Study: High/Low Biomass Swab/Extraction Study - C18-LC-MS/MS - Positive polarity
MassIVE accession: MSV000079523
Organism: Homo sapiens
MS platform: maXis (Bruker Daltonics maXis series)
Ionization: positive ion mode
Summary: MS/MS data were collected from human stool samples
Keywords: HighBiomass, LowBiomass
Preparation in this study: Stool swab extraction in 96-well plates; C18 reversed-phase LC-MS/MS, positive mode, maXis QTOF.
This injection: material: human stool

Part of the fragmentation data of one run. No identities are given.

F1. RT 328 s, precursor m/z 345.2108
peak 105.0352 / 60
peak 109.1028 / 80
peak 135.1203 / 55
peak 137.0959 / 57
peak 149.0608 / 44
peak 163.0742 / 91
peak 325.2050 / 75
peak 327.1993 / 64
peak 343.2100 / 47
peak 345.2083 / 100

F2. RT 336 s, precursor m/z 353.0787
peak 91.0535 / 38
peak 103.0807 / 32
peak 143.1113 / 30
peak 151.1166 / 53
peak 167.1119 / 37
peak 279.2464 / 28
peak 313.1868 / 32
peak 331.1964 / 79
peak 335.2627 / 30
peak 353.0829 / 100

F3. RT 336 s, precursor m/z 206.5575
peak 105.0338 / 100
peak 106.0612 / 9
peak 160.9908 / 23
peak 175.1481 / 9
peak 179.0012 / 23
peak 195.0505 / 51
peak 196.0510 / 11
peak 196.1269 / 9
peak 197.0110 / 23
peak 204.0561 / 35

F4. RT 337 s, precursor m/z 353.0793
peak 112.0949 / 52
peak 131.0857 / 71
peak 147.1181 / 66
peak 167.1171 / 46
peak 243.2105 / 75
peak 261.2226 / 70
peak 279.2332 / 61
peak 314.1852 / 61
peak 331.1912 / 100
peak 353.0821 / 84

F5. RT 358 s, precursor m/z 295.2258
peak 135.1180 / 16
peak 137.0974 / 18
peak 147.1179 / 17
peak 149.0947 / 17
peak 151.1133 / 18
peak 255.2334 / 33
peak 259.2037 / 32
peak 277.2161 / 100
peak 278.2152 / 18
peak 295.2218 / 61

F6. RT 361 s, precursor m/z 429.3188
peak 114.0901 / 9
peak 115.0925 / 13
peak 149.0611 / 7
peak 157.1022 / 8
peak 177.1321 / 6
peak 298.2706 / 15
peak 308.2932 / 5
peak 411.3542 / 8
peak 413.2946 / 6
peak 429.3186 / 100

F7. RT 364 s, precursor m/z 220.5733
peak 105.0343 / 100
peak 164.9344 / 13
peak 179.0005 / 28
peak 197.0108 / 29
peak 200.1016 / 12
peak 206.8511 / 12
peak 209.0638 / 58
peak 210.0627 / 17
peak 215.0243 / 24
peak 218.0740 / 16

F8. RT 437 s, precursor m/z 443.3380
peak 177.1596 / 7
peak 191.1851 / 6
peak 233.0755 / 6
peak 237.1628 / 7
peak 276.1683 / 5
peak 315.0980 / 7
peak 316.1885 / 6
peak 425.3251 / 9
peak 441.3199 / 14
peak 443.3358 / 100

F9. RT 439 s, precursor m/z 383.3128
peak 125.1295 / 7
peak 253.2240 / 5
peak 265.2466 / 5
peak 274.1765 / 6
peak 282.2813 / 6
peak 342.3574 / 5
peak 365.3627 / 5
peak 381.3031 / 6
peak 381.3782 / 11
peak 383.3137 / 100

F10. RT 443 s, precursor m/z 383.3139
peak 166.1596 / 4
peak 171.1167 / 6
peak 191.1782 / 7
peak 252.0640 / 4
peak 358.7308 / 4
peak 365.3067 / 5
peak 377.0412 / 5
peak 381.2571 / 6
peak 381.3684 / 5
peak 383.3123 / 100

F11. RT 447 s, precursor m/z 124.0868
peak 109.9331 / 6
peak 124.0879 / 100

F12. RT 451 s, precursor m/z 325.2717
peak 85.1020 / 8
peak 91.0554 / 8
peak 109.1008 / 12
peak 155.0895 / 7
peak 223.1630 / 8
peak 267.2642 / 10
peak 285.2755 / 9
peak 303.2885 / 7
peak 305.1261 / 7
peak 325.2721 / 100

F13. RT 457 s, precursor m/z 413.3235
peak 147.1156 / 4
peak 157.1005 / 10
peak 176.0965 / 4
peak 268.2143 / 4
peak 344.7711 / 4
peak 379.3289 / 4
peak 394.3390 / 4
peak 395.3675 / 4
peak 411.3585 / 5
peak 413.3237 / 100

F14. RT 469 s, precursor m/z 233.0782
peak 87.0437 / 6
peak 130.0860 / 7
peak 148.0915 / 6
peak 162.1453 / 9
peak 172.0975 / 17
peak 190.1187 / 11
peak 197.0116 / 5
peak 206.1512 / 6
peak 217.1356 / 7
peak 233.0792 / 100

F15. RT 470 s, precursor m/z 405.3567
peak 89.0588 / 78
peak 133.0847 / 55
peak 195.1229 / 70
peak 195.1574 / 42
peak 200.1495 / 37
peak 221.1689 / 53
peak 283.2656 / 74
peak 317.3103 / 62
peak 403.3162 / 47
peak 405.3551 / 100

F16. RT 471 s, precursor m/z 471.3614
peak 109.1000 / 7
peak 133.0859 / 6
peak 203.1753 / 5
peak 351.2131 / 6
peak 427.3643 / 9
peak 451.3384 / 6
peak 453.3297 / 8
peak 453.3552 / 7
peak 469.3617 / 12
peak 471.3636 / 100

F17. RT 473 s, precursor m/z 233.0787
peak 87.0429 / 8
peak 102.0598 / 7
peak 123.0895 / 9
peak 158.0849 / 11
peak 172.1003 / 41
peak 173.0703 / 7
peak 174.1076 / 8
peak 175.0968 / 8
peak 215.1100 / 7
peak 233.0801 / 100

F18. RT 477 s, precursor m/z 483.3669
peak 125.0919 / 19
peak 133.0849 / 28
peak 146.1165 / 17
peak 171.1023 / 17
peak 227.1280 / 24
peak 441.3227 / 19
peak 445.3720 / 25
peak 481.2710 / 18
peak 481.3512 / 98
peak 483.3666 / 100

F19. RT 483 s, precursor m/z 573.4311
peak 235.1394 / 3
peak 261.1079 / 6
peak 295.2164 / 4
peak 337.1036 / 4
peak 338.1071 / 3
peak 365.1446 / 7
peak 553.4604 / 5
peak 570.4840 / 3
peak 571.4242 / 4
peak 573.4323 / 100

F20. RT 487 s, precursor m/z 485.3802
peak 121.0664 / 3
peak 177.1138 / 3
peak 217.0946 / 3
peak 241.1468 / 3
peak 307.1718 / 3
peak 352.3172 / 3
peak 443.2885 / 4
peak 447.3288 / 3
peak 483.3696 / 4
peak 485.3821 / 100

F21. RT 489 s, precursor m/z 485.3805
peak 94.0662 / 14
peak 117.0899 / 14
peak 123.1184 / 21
peak 185.1218 / 17
peak 195.1466 / 16
peak 269.2283 / 14
peak 355.3243 / 15
peak 483.3412 / 38
peak 483.8120 / 15
peak 485.3795 / 100

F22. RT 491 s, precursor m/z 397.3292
peak 105.0731 / 20
peak 121.1015 / 16
peak 147.1133 / 16
peak 147.1302 / 18
peak 171.1169 / 19
peak 251.1795 / 15
peak 334.6541 / 18
peak 350.0632 / 18
peak 395.3680 / 30
peak 397.3291 / 100

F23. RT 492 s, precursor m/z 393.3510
peak 81.0718 / 51
peak 119.0860 / 38
peak 145.1004 / 45
peak 159.1192 / 35
peak 195.1232 / 41
peak 213.1590 / 45
peak 312.2380 / 34
peak 327.3042 / 33
peak 353.2863 / 35
peak 393.3499 / 100

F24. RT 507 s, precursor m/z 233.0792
peak 87.0426 / 5
peak 94.0797 / 7
peak 164.0931 / 4
peak 172.0981 / 17
peak 173.1008 / 9
peak 174.1000 / 5
peak 189.9737 / 7
peak 190.0943 / 4
peak 215.1774 / 3
peak 233.0795 / 100

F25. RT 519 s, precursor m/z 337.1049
peak 79.8928 / 1
peak 111.0762 / 1
peak 121.0979 / 2
peak 167.8065 / 1
peak 210.2159 / 1
peak 227.2376 / 1
peak 320.3774 / 1
peak 321.3199 / 2
peak 335.1413 / 1
peak 337.1054 / 100

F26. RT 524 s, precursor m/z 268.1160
peak 81.0701 / 20
peak 101.0595 / 22
peak 121.0665 / 19
peak 172.0993 / 33
peak 181.0677 / 17
peak 186.1136 / 85
peak 187.1166 / 18
peak 209.1194 / 16
peak 223.1030 / 17
peak 268.1189 / 100

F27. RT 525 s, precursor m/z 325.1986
peak 111.1162 / 13
peak 129.1016 / 14
peak 201.1692 / 15
peak 213.0566 / 13
peak 237.1042 / 11
peak 238.1309 / 12
peak 255.2056 / 14
peak 283.2345 / 12
peak 293.6850 / 12
peak 325.1996 / 100

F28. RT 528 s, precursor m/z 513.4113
peak 100.0792 / 9
peak 175.1325 / 10
peak 186.1214 / 9
peak 233.0785 / 9
peak 241.1347 / 9
peak 267.1560 / 12
peak 478.4525 / 8
peak 511.3489 / 13
peak 511.4054 / 13
peak 513.4099 / 100

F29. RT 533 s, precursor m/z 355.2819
peak 98.1020 / 7
peak 145.1066 / 8
peak 172.0910 / 8
peak 190.8982 / 8
peak 212.8881 / 8
peak 263.2817 / 8
peak 271.0188 / 7
peak 287.3547 / 9
peak 353.3557 / 9
peak 355.2818 / 100

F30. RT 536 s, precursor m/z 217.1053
peak 90.9744 / 12
peak 144.1002 / 11
peak 157.1043 / 11
peak 158.0854 / 11
peak 161.0688 / 8
peak 173.1176 / 11
peak 175.0983 / 9
peak 191.9850 / 12
peak 201.1044 / 12
peak 217.1048 / 100

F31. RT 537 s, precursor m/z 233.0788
peak 111.9750 / 3
peak 151.0336 / 3
peak 152.0787 / 3
peak 172.0953 / 20
peak 175.8382 / 3
peak 190.9009 / 2
peak 208.9037 / 3
peak 210.2075 / 3
peak 231.1718 / 3
peak 233.0801 / 100

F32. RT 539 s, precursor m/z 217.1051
peak 133.0737 / 10
peak 158.0840 / 22
peak 174.1262 / 13
peak 188.1421 / 13
peak 201.1100 / 2
peak 207.8333 / 11
peak 212.8012 / 17
peak 217.1069 / 100

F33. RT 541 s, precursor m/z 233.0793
peak 87.0463 / 6
peak 96.9240 / 4
peak 107.9679 / 4
peak 158.0889 / 4
peak 172.0972 / 12
peak 173.1045 / 4
peak 175.0614 / 4
peak 187.0175 / 5
peak 208.1201 / 4
peak 233.0784 / 100

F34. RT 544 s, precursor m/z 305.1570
peak 80.9466 / 12
peak 104.0053 / 11
peak 169.0374 / 10
peak 188.0766 / 11
peak 212.1056 / 13
peak 222.1239 / 11
peak 303.1604 / 28
peak 303.2192 / 12
peak 303.2469 / 15
peak 305.1583 / 100

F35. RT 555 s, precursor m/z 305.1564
peak 173.1540 / 12
peak 196.9781 / 15
peak 202.1034 / 12
peak 224.1433 / 12
peak 228.1647 / 12
peak 249.1414 / 12
peak 264.1403 / 12
peak 264.2696 / 14
peak 290.1518 / 11
peak 305.1563 / 100

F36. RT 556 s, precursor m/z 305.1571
peak 107.0689 / 8
peak 113.1350 / 17
peak 235.1477 / 12
peak 240.1474 / 8
peak 242.1326 / 12
peak 259.2292 / 8
peak 267.2124 / 19
peak 303.1607 / 10
peak 305.1595 / 100

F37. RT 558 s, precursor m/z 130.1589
peak 96.8654 / 27
peak 111.0219 / 18
peak 112.0424 / 8
peak 130.1581 / 100

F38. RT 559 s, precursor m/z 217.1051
peak 90.9783 / 16
peak 101.0601 / 15
peak 125.8869 / 15
peak 140.0266 / 14
peak 158.0775 / 11
peak 170.9765 / 13
peak 174.1103 / 15
peak 198.1519 / 11
peak 201.1353 / 17
peak 217.1059 / 100

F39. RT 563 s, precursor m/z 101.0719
peak 100.0905 / 22
peak 101.0323 / 16
peak 101.0714 / 100
peak 101.1062 / 14

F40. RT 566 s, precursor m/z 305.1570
peak 89.0178 / 8
peak 107.0709 / 11
peak 157.0989 / 9
peak 162.9156 / 16
peak 169.0501 / 11
peak 207.1341 / 9
peak 213.0851 / 10
peak 250.1233 / 9
peak 289.2852 / 9
peak 305.1588 / 100

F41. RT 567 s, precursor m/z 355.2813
peak 80.9465 / 10
peak 114.0908 / 11
peak 135.1157 / 10
peak 178.1233 / 10
peak 215.1363 / 10
peak 289.8099 / 11
peak 295.1344 / 10
peak 353.3067 / 15
peak 353.3520 / 36
peak 355.2835 / 100

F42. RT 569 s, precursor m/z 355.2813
peak 173.0756 / 7
peak 175.1349 / 6
peak 184.8864 / 6
peak 218.0771 / 7
peak 226.1093 / 10
peak 294.2813 / 7
peak 338.3412 / 8
peak 353.2732 / 7
peak 353.3542 / 17
peak 355.2835 / 100

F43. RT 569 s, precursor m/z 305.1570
peak 90.9776 / 8
peak 113.0590 / 24
peak 113.1329 / 9
peak 136.0695 / 9
peak 138.9090 / 9
peak 149.1022 / 9
peak 228.0927 / 9
peak 289.1639 / 9
peak 303.1430 / 9
peak 305.1595 / 100

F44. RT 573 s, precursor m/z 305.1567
peak 107.0731 / 10
peak 175.0928 / 11
peak 201.1408 / 10
peak 203.1789 / 7
peak 215.2267 / 8
peak 227.8975 / 10
peak 235.1364 / 13
peak 251.1970 / 10
peak 281.0500 / 11
peak 305.1595 / 100

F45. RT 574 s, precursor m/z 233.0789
peak 87.0455 / 6
peak 130.0837 / 3
peak 172.0965 / 22
peak 173.0990 / 6
peak 189.9131 / 3
peak 190.0584 / 3
peak 190.9055 / 3
peak 217.1530 / 3
peak 231.1444 / 3
peak 233.0792 / 100

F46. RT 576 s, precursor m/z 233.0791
peak 80.9466 / 5
peak 163.1089 / 5
peak 165.0086 / 7
peak 172.0961 / 30
peak 173.0757 / 4
peak 175.0298 / 6
peak 189.0622 / 7
peak 190.8988 / 5
peak 214.1025 / 5
peak 233.0786 / 100

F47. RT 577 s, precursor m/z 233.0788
peak 107.9677 / 8
peak 127.1682 / 5
peak 150.0893 / 4
peak 159.0813 / 5
peak 172.0989 / 14
peak 175.0296 / 5
peak 191.9102 / 4
peak 203.8028 / 7
peak 204.1236 / 5
peak 233.0787 / 100

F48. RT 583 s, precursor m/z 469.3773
peak 226.1361 / 14
peak 226.9590 / 17
peak 240.1444 / 19
peak 241.9316 / 17
peak 301.0557 / 16
peak 342.0227 / 15
peak 423.3048 / 17
peak 430.2460 / 15
peak 467.4085 / 53
peak 469.3814 / 100

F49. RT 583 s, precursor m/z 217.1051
peak 80.9470 / 19
peak 82.9461 / 11
peak 87.0481 / 17
peak 131.0788 / 10
peak 148.9322 / 12
peak 172.1039 / 14
peak 175.0849 / 11
peak 176.0834 / 11
peak 187.0907 / 11
peak 217.1046 / 100

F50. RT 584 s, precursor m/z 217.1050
peak 80.9476 / 26
peak 90.9750 / 11
peak 148.9761 / 12
peak 158.1126 / 11
peak 161.0940 / 12
peak 184.1196 / 13
peak 200.1497 / 13
peak 201.1072 / 12
peak 215.0899 / 11
peak 217.1048 / 100

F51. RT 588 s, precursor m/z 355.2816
peak 97.1003 / 11
peak 221.0008 / 10
peak 226.9772 / 11
peak 254.2789 / 10
peak 286.0688 / 13
peak 309.2942 / 9
peak 336.2564 / 10
peak 353.2650 / 16
peak 353.3500 / 13
peak 355.2830 / 100

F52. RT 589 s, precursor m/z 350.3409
peak 99.1208 / 20
peak 125.0340 / 16
peak 225.0791 / 21
peak 233.0772 / 19
peak 282.1346 / 20
peak 291.1622 / 20
peak 321.3131 / 19
peak 333.3019 / 19
peak 348.1501 / 16
peak 350.3408 / 100

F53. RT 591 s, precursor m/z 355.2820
peak 158.9585 / 14
peak 167.0862 / 11
peak 217.1092 / 12
peak 218.9199 / 15
peak 283.1772 / 20
peak 286.0786 / 12
peak 310.8448 / 11
peak 353.2655 / 13
peak 353.3522 / 32
peak 355.2812 / 100

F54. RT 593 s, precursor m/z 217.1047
peak 90.9757 / 32
peak 102.0639 / 14
peak 145.0730 / 15
peak 160.0886 / 14
peak 174.0972 / 14
peak 175.1218 / 14
peak 176.1072 / 15
peak 183.1038 / 14
peak 201.1380 / 14
peak 217.1060 / 100

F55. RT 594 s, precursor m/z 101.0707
peak 83.0566 / 14
peak 101.0712 / 100

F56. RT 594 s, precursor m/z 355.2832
peak 112.0865 / 16
peak 113.9804 / 10
peak 133.0575 / 9
peak 221.9550 / 13
peak 295.2029 / 10
peak 297.1669 / 11
peak 353.2133 / 10
peak 353.2694 / 14
peak 353.3520 / 26
peak 355.2819 / 100

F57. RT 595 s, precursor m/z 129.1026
peak 128.1095 / 10
peak 128.9344 / 3
peak 129.1020 / 100
peak 129.1427 / 5

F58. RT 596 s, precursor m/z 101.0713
peak 98.0764 / 8
peak 101.0709 / 100

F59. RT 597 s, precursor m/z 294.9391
peak 90.9761 / 50
peak 121.0992 / 19
peak 158.9657 / 70
peak 182.0990 / 21
peak 226.9201 / 27
peak 226.9528 / 100
peak 260.0334 / 19
peak 265.2498 / 20
peak 277.1043 / 20
peak 290.0943 / 24

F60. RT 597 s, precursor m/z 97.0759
peak 96.5485 / 26
peak 97.0082 / 22
peak 97.0764 / 100
